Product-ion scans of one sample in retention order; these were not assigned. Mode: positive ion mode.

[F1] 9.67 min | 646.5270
strong (>30%): 283.2631 46.0660 101.0631 532.8526 592.7625 592.8857 610.8016 628.7797 646.5219 80.9504 81.0756 89.0613 95.0934 103.0819 128.0690 131.0811 137.1443 141.0155 149.1272 172.1229 173.1735 215.1279 239.1664 502.7747 504.8312 513.8539 514.8101 517.8787

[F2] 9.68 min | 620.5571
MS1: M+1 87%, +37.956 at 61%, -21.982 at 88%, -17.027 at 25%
strong (>30%): 620.5574
medium (5-30%): 239.1445 133.0869 277.2149 417.3898 506.8000 524.7897 584.7800 602.7498 603.3882 89.0626 101.0616 205.1046 217.1276 459.7824 491.2863 504.7489 523.3967 540.4275 547.2405 560.7384 566.6940 603.5228 618.6406 177.1123 184.0824 195.1281 208.1771

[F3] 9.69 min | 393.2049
strong (>30%): 249.1564 167.0791 116.0527
medium (5-30%): 172.1153 57.0688 149.0258 264.0547 321.8991
weak (<5%): 41.0389 59.9950 71.0863 89.0453 98.0596 100.0722 150.0345 204.0894 250.0800 279.0920 281.1688 322.2521 332.1885 375.2101

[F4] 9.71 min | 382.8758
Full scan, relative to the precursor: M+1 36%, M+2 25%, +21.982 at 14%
strong (>30%): 182.0840 128.9563 183.0827 304.9144 59.0530 101.0588 128.0753 154.0894 244.9402 253.1452 306.8905 326.8904 328.9389
medium (5-30%): 87.0477 88.0799 98.0972 99.0795 110.0631 115.0769 164.9247 168.0761 210.1546 221.1299 225.1539 226.1059 227.1743 228.0817 256.1951

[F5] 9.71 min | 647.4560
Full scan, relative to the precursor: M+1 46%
strong (>30%): 647.4473
weak (<5%): 147.1142 441.2931 591.4013 629.7876 91.0563 217.1318 284.2785 311.2881 347.1681 475.3640 489.3446 526.7843 567.7247 568.8068 569.7958 587.7606 593.7651 629.4456 629.9040 645.4393 169.9854 182.0764 190.1895 538.5050 543.9089 545.8607 546.2679

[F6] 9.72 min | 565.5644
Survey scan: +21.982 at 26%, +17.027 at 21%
strong (>30%): 304.8899 172.1191 299.2992 310.3244 529.8043 44.0522 114.0917 117.0952 123.1148 147.0767 151.1573 169.0961 192.0876 194.1106 220.9272 230.0810 244.9380 252.0017 282.2823 284.0866 309.3102 327.3810 329.8724 330.9324 364.8815 375.2049 404.8532 424.8964

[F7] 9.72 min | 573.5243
strong (>30%): 466.8300 46.0698 109.1040 556.4208 173.1365 177.0469 206.0899 282.2469 316.9391 345.8915 368.9704 373.9103 400.8959 406.8661 422.1837 424.8471 431.1032 445.8302 452.8721 456.3687 467.4314 475.4345 483.6693 487.8909 488.8287 507.7748 511.1210 537.2307

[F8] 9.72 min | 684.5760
strong (>30%): 429.0836 355.0728
medium (5-30%): 221.0818 430.0914 207.0351 281.0465 341.0189 537.4816 684.5798 46.0679 147.0682 223.0587 267.0134 295.1129 296.1035 342.0031 356.0506 359.0106 371.0978 411.3085 413.3287 425.3165 439.3646 445.0916 489.0524 509.4418 551.5158 563.7806

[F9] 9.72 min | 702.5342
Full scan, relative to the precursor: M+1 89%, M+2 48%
strong (>30%): 702.5321 429.0720 537.4587 666.7802 684.1755 133.0933 177.1198 355.2794 503.2882 551.5026 648.8462
medium (5-30%): 46.0746 89.0666 95.0564 101.0630 151.1054 203.1631 222.0922 239.2401 240.1909 244.1469 281.0606 283.0430 295.1032 506.8790 508.9598 523.4739 530.4190

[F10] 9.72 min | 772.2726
strong (>30%): 221.0818 295.1008 369.1216 168.1363 443.1430 702.4315 753.9310 59.0486 167.9486 207.0190 222.8111 239.0967 253.1877 283.1754 313.1155 341.0163 343.2048 373.1146 373.4132 391.0586 394.1716 424.1928 458.8036 465.7952 483.8517 486.7555 611.1903 612.7338

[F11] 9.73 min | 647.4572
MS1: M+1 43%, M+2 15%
strong (>30%): 441.2845 217.1174 611.7606 645.4540 311.3007 569.8029 575.7827 591.3880
medium (5-30%): 57.0679 67.0576 85.0676 147.1245 283.2466 312.2932 347.1866 350.9279 369.3108 379.1570 385.1676 403.2575 430.3102 479.2265 497.2945 508.7952 533.8555 544.7880 548.8199 549.7487

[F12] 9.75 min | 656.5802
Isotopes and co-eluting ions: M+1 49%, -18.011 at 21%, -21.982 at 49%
strong (>30%): 210.1506 467.3952 495.4348 209.1577 337.2125 355.2955 383.3138 439.3590 509.4547 638.8342 639.0544
medium (5-30%): 111.0443 182.1561 227.1808 244.2107 281.1951 341.3046 354.2394 357.1388 357.2530 397.3196 536.8630 542.7988 560.7220 593.3854 620.8098 73.0308 101.0588

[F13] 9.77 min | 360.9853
strong (>30%): 164.0668 178.0618 85.0675 105.0343 122.1034 129.8291 136.0619 139.1013 163.0783 182.1295 237.1559 290.0939 316.1866 318.1286 344.1427

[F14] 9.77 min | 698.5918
strong (>30%): 210.1526 182.1523 244.1974 337.2072
medium (5-30%): 100.1187 111.0502 209.1556 221.0714 226.1968 227.1807 295.1154 354.2260 369.1081 383.2943 397.2886 425.3397 537.4752 564.8156 600.7195 73.0488 483.4964 491.3985 491.8409 499.4903 501.8454 506.7810 507.5247 517.1528

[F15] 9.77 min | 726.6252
strong (>30%): 46.0756 371.1547 439.3323 453.3388 467.3889 551.5126 565.5004 579.5212 628.7372 654.7443 672.7336 672.8721 681.4803 708.6764 59.0530 116.1104 117.0998 129.0728 140.1025 172.1247 194.0284 199.1551 563.6939 580.1473 581.7120 585.8408 586.8514 587.1782

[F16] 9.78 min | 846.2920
strong (>30%): 221.0819 295.1081 369.1243
medium (5-30%): 495.3845 547.3918 575.4958 607.5549 90.0773 123.1210 231.1737 239.0946 299.0537 313.2822 412.1526 443.1283 465.6922 482.9897 508.1011 523.4032 527.4457 535.0182 689.6818 698.8273 702.8079 704.4703 714.8210 732.0637 737.0072

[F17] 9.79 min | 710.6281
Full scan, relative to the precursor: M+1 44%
strong (>30%): 439.3853 665.4274 411.3456 425.3137 451.3244 453.3448 549.4915 609.3921 674.7471
medium (5-30%): 72.0827 127.0770 137.1377 161.0943 162.8218 275.2088 311.2261 313.2773 327.3073 387.3188 391.0809 401.8898 413.3602 437.3493 438.3667 438.8052 465.3647 477.4651 479.4324

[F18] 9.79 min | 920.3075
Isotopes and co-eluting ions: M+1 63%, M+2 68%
strong (>30%): 295.1057 221.0798 920.2973 369.1297
medium (5-30%): 792.6421 824.7016 866.7792 884.7316 902.7119 903.2650 59.0530 263.2404 265.1750 311.3005 349.2712 355.0702 400.1563 416.0273 419.3674 429.0895 712.7561 714.5731 715.1667 718.5228 727.5651 754.6644 762.7697 764.0005

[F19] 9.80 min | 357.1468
strong (>30%): 251.0724 281.0488 340.2745 77.0438 82.0706 83.0897 87.0516 88.0799 115.0453 125.0982 128.0817 131.1164 149.1049 195.0025 196.1502 209.1657 210.1525 226.1461 243.9274 256.1793 260.1079 265.1155 278.1000 295.1177 315.0157 320.8715 321.2114 322.2524

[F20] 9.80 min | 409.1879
strong (>30%): 116.0528 172.1228 204.0875 226.1080 46.0679 59.9929 109.1084 265.1521
medium (5-30%): 41.0398 57.0753 89.0639 163.0801 181.0822 208.0980 55.0572 85.0999 114.0887 118.0811 151.0951 166.0582 196.1265 198.1173 199.1134 211.0580 213.1599 219.0909 227.0938 242.2294

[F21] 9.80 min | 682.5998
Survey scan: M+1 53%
strong (>30%): 411.3427 493.4191 665.4564 57.0731 172.1339 204.0815 265.2528 329.0842 383.3300 409.2818 425.3339 628.7653 664.8040
medium (5-30%): 46.0698 257.1406 263.2403 280.1614 311.2211 322.8985 453.3597 454.4225 492.9978 506.4552 521.4343 524.8766 528.3658 536.9604 546.7574

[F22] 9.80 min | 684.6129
strong (>30%): 429.0778 430.0943 341.0137 355.0755 221.0881 281.0559 295.1057 342.0135 207.0331 356.0771 383.3080 397.2829 411.3512 439.3617 495.4032 523.4610 583.3162 684.6130
medium (5-30%): 46.0708 73.0440 147.0716 239.0924 282.0486 359.0213 415.0161 425.2643 437.3669 467.3949

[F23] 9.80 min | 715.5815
strong (>30%): 715.5801 73.0704 341.0085 429.0952 430.0710 656.0394 684.1829
medium (5-30%): 89.0612 144.9288 187.0687 221.0777 265.1544 282.0392 300.0582 340.2253 342.0213 356.0824 379.3620 423.8802 427.3040 433.9147 437.3492 437.9725 503.3102 526.3038 536.2638 542.1537 545.7655

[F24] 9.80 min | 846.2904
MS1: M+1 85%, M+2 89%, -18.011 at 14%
strong (>30%): 221.0902 295.1105 369.1324 575.5092 46.0698 443.1519 547.4476 549.4683 601.5015 810.6775 846.2817
medium (5-30%): 73.0488 100.0822 124.0803 178.1724 281.0512 297.1733 332.0300 366.8087 367.2664 367.9750 440.0954 464.2861 485.3118 503.1085 674.5353 678.5339 689.5082

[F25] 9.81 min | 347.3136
strong (>30%): 98.9858 69.0795 80.9756 86.1011 93.0706 111.0413 114.0962 209.0864 224.1072 239.1445 330.0945
medium (5-30%): 45.0360 75.0476 83.0538 87.9784 91.0710 95.0892 97.0783 100.0864 108.0936 116.1073 117.1058 125.0637 127.0358 181.1238 196.1285 197.1315 199.1491

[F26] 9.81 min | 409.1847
strong (>30%): 116.0543 172.1173 57.0721 204.0875 59.9918
medium (5-30%): 226.1080 46.0698 286.0749 55.0603 89.0612 259.0619 265.1521 133.0885 148.0224 180.1059 181.0860 195.1241 304.0880 329.1097 346.1294

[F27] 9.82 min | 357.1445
strong (>30%): 312.1469 178.0882 281.0468 340.2568 110.0589 114.0963 115.0469 130.1625 149.0347 168.1456 201.1594 204.1019 208.1754 209.1599 227.1682 232.1065 239.0840 251.1440 277.1310 278.1004 323.1970 339.1768 340.0884

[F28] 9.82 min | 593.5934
strong (>30%): 340.2517 486.8213 46.0642 81.0694 93.0762 103.0592 129.1257 139.1297 140.1459 151.0711 280.2464 282.2827 309.3354 320.3536 332.2379 335.2158 357.1603 472.8862 490.9070 494.9098 496.3834 593.5912

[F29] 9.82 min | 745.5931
strong (>30%): 549.4592 604.8466 665.7183 709.7438 46.0670 59.0671 144.0725 164.9231 194.1246 247.1470 312.2935 316.8795 355.0733 356.0670 376.1805 410.4033 415.0223 444.8373 450.3254 467.3986 484.3594 495.9232 595.2221 603.3027 613.7925 631.8073 648.7898 661.2191

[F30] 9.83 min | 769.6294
strong (>30%): 769.6245 524.4717
medium (5-30%): 496.4335 510.4484 468.3743 495.3914 537.4758 538.4243 552.5103 579.5220 580.5237 707.9554 715.7013 733.7081 46.0689 401.3412 407.3033 467.3712 603.7999 607.9125 613.4653 627.0126 628.5547 630.7339 637.9044 644.8513 646.6868 648.9544

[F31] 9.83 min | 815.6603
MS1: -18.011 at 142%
strong (>30%): 496.4366 769.6166 355.2852 510.4547 735.6926 779.7233 779.8292 797.4771 365.3009 369.1707 581.6450 595.9628 596.9169 607.5522 620.0962 667.7866 677.7737 683.7611 701.5054 701.8069 705.6018 709.0252 717.5823 718.9908 720.1481 728.1536 733.3046 735.5134

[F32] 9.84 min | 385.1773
strong (>30%): 128.0771 322.2654 100.0949 134.0289 210.1100 223.1555 323.2020 100.8937 111.0399 114.0933 142.0873 157.0940 178.1332 180.1382 190.1432 203.1133 205.0223 240.1759 241.1613 254.2467 257.1499 269.0060 274.1098 340.9181 350.2203 367.2533

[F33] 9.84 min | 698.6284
strong (>30%): 221.0863 425.3170 439.3327 537.4886 101.0956 153.0934 207.0313 224.1264 341.0115 369.3542 385.1071 432.2278 437.8788 445.2137 462.8041 472.9349 493.9504 520.2322 536.4564 551.5131 636.8328 644.7298 662.7845 662.8857 664.6055 698.6274

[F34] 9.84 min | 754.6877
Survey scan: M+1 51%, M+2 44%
strong (>30%): 46.0689 425.3112 439.3651 453.3482 467.3985 481.3918 495.3788 509.4201 537.4724 72.0804 225.2280 251.2798 275.8855 281.0491 301.2524 341.3152 344.3099 355.0706 400.3816 406.9005 408.8673 440.3583 475.8733 483.4196 523.4873 579.5286 607.7529 636.9392

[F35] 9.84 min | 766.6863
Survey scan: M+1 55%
strong (>30%): 495.4382 605.5309 766.6759 46.0708 465.3894 467.3468 493.3790 521.4509 535.4642 537.4724 549.4755 577.5073 712.6855 749.4780 111.0769 222.0924 233.1502 285.2273 287.1244 310.2900 347.2313 355.1553 464.3895 473.6992 479.4205 492.4680 494.4159 496.2831

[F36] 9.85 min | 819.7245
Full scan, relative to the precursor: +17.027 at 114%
strong (>30%): 523.4712 46.0708 550.4807 419.3160 493.4009 521.4509 547.4778 548.4745 618.4420 633.4365 794.5984
medium (5-30%): 112.0625 194.1284 213.1170 309.1351 310.1490 313.2751 325.2744 337.3391 357.0620 447.3036 491.3273 504.1087 522.4493 535.4511 574.4956 619.5153 661.4502

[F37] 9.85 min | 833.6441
strong (>30%): 429.0928 503.0838 561.4780 787.6144 113.0629 147.0666 161.0320 270.2382 277.2456 279.3132 286.0063 303.1701 355.0652 357.0646 369.1193 375.3904 416.0219 463.2939 495.4601 504.0961 531.4330 533.4597 534.7880 538.4632 562.4907 590.5035 598.7791 646.5008

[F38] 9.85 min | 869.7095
strong (>30%): 869.6992 596.5186 833.2272 833.6248 833.8033
medium (5-30%): 135.1179 208.0314 261.1585 262.2520 370.3460 398.2951 415.0308 423.3138 427.2725 430.0714 451.3159 455.0553 524.4555 534.4111 553.3958 561.4846 578.1255 578.5276 595.5477 602.5020 618.6936 619.6167 653.5266

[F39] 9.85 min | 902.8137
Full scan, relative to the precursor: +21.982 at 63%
strong (>30%): 603.5304 902.8140 577.5141 601.5159 605.5240 831.6581 876.7877 885.7610 46.0699 453.3572 488.3788 530.3904 581.2450 584.8553 601.7193 603.2680 635.7198 647.2907 664.6417 673.5400 688.3803 690.4281 701.1405 701.5834 702.5812 731.5056 744.6537 745.5897

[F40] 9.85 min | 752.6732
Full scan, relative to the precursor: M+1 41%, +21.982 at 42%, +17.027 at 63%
strong (>30%): 716.7241 752.6667 133.0870 175.1078 453.3871 465.4076 481.4195 493.4134 523.4551 535.4674 538.6132 595.7980 603.7341 605.5655 698.8391

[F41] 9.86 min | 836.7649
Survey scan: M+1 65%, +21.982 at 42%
strong (>30%): 565.5043 46.0689 357.0620 431.0920 550.4938 551.4900 563.4776 577.5141 58.0423 90.0988 231.1611 285.0470 298.8718 415.3143 423.3109 491.3585 507.5094 517.1246 521.4348 522.4461 523.4519 534.4793 536.4467 540.7482 549.4886 564.5322 607.5936 633.4896

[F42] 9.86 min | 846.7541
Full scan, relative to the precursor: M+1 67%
strong (>30%): 295.1060 370.1243 547.4811 549.4821 551.4900 577.5040 846.7447 46.0651 74.1048 87.0858 101.0998 180.1627 221.0800 222.0841 237.2362 243.0286 259.2454 301.7917 339.2776 395.2552 449.0380 535.4706 548.4680 601.4332 660.5072 670.7202 674.4958 694.4476

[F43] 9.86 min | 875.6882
strong (>30%): 703.5426 575.4458 604.4041 850.7896 55.0562 175.1468 195.1990 289.2093 385.3388 391.2730 401.1356 405.3486 407.2975 432.3358 433.3211 464.3169 517.4346 523.3844 525.4762 526.5140 576.4947 577.5276 590.4967 602.5124 603.5200 632.4608 659.5036 673.5254

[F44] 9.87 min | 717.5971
strong (>30%): 439.3651 712.4529 67.0565 86.1103 131.0683 162.1359 174.9944 180.8990 205.1169 270.1758 299.9343 358.2951 370.3433 441.3319 452.3285 467.4167 499.8834 510.4133 510.8325 518.5828 523.4776 540.0786 541.7486 545.4247 551.5098 565.5209 634.7705 677.5503

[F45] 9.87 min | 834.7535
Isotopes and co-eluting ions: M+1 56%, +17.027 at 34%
strong (>30%): 547.4712 563.4909 575.4930 810.5343 834.7490 355.0679 356.0669 357.0593 430.0714 535.4641 537.4789 549.4755 577.4803 589.5204 810.6543 167.1103 185.0772 236.2027 237.2319 281.0585 307.1001 313.2726 344.0075 358.0478 371.1740 396.0071 573.1928 576.4136

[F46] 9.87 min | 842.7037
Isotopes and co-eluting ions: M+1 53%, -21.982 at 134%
strong (>30%): 523.4744 369.2921 69.0714 397.2973 425.3053 441.3113 535.4479 537.4886 834.5338 834.7449 835.2159
medium (5-30%): 46.0680 95.0866 123.1196 175.0929 229.1379 231.9159 327.1805 356.0748 357.0513 365.8650 367.2802 382.2664 563.4809 597.7960 608.7302 618.8649 627.5403

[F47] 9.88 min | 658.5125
strong (>30%): 177.1162 367.3341 459.2858 100.0766 127.1183 133.0821 194.1852 207.1729 208.1043 216.9850 221.1385 257.1950 385.3581 394.0939 497.3856 562.8607 577.1393

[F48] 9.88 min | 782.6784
strong (>30%): 523.4615 509.4581 495.4131 537.4919 565.5076
medium (5-30%): 497.4138 511.4425 551.4932 564.5055 607.5624 747.5710 764.5645 778.6207 397.2917 549.4689 555.2320 562.6340 569.9239 573.4687 573.7009 576.3293 582.8689 593.5123 603.3957 605.3683 606.7971 610.6630 632.7682

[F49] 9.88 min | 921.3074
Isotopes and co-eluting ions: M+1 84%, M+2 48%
strong (>30%): 295.1060 221.0842 369.1192 900.8179 296.0917 370.1107 601.5125 606.5203 903.7726 918.8279
medium (5-30%): 132.1015 313.1134 353.1877 357.1443 367.9835 377.8421 392.7894 655.3707 703.0134 719.6049 747.8476 771.7269 782.4918 784.2657 793.5094 817.9204 821.0864 843.5662

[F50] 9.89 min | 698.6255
strong (>30%): 369.1216 221.0673 311.3129 439.3942 453.3777 309.2485 324.9117 351.2332 355.0649 370.1267 381.2502 495.4503 521.3798 537.4491 550.3120 551.5027 555.4103 565.4135 568.2372 610.8187 662.8454 680.8312 681.5060

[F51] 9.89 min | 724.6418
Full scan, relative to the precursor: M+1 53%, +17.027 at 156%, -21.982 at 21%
strong (>30%): 439.3794 453.3897 628.8958 664.4491 707.4873 53.0427 59.0519 135.0818 148.0600 311.2857 342.3281 354.3795 356.3504 402.9865 425.2007 437.3669 465.6558 479.2263 481.4160 493.4192 500.8606 524.9057 537.1918 540.7870 549.4915 563.4938 585.7592 589.8066

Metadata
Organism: Haliotis discus hannai
MS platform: ABI Sciex 5600 TripleTOF
Study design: Juvenile Pacific abalone were acclimated at 10 °C or 30 °C for 62 days, then exposed to acute 31 °C heat stress. Hepatopancreas metabolomes were compared before and after heat exposure to study metabolic adaptation to heat.
This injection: treatment: 31 °C acute heat for 3 hours; method: positive ion mode, HILIC; acclimation: 30 °C for 62 days; material: hepatopancreas; chromatography: HILIC; Acquity UPLC BEH Amide (100 x 2.1mm, 1.7µm)
Study: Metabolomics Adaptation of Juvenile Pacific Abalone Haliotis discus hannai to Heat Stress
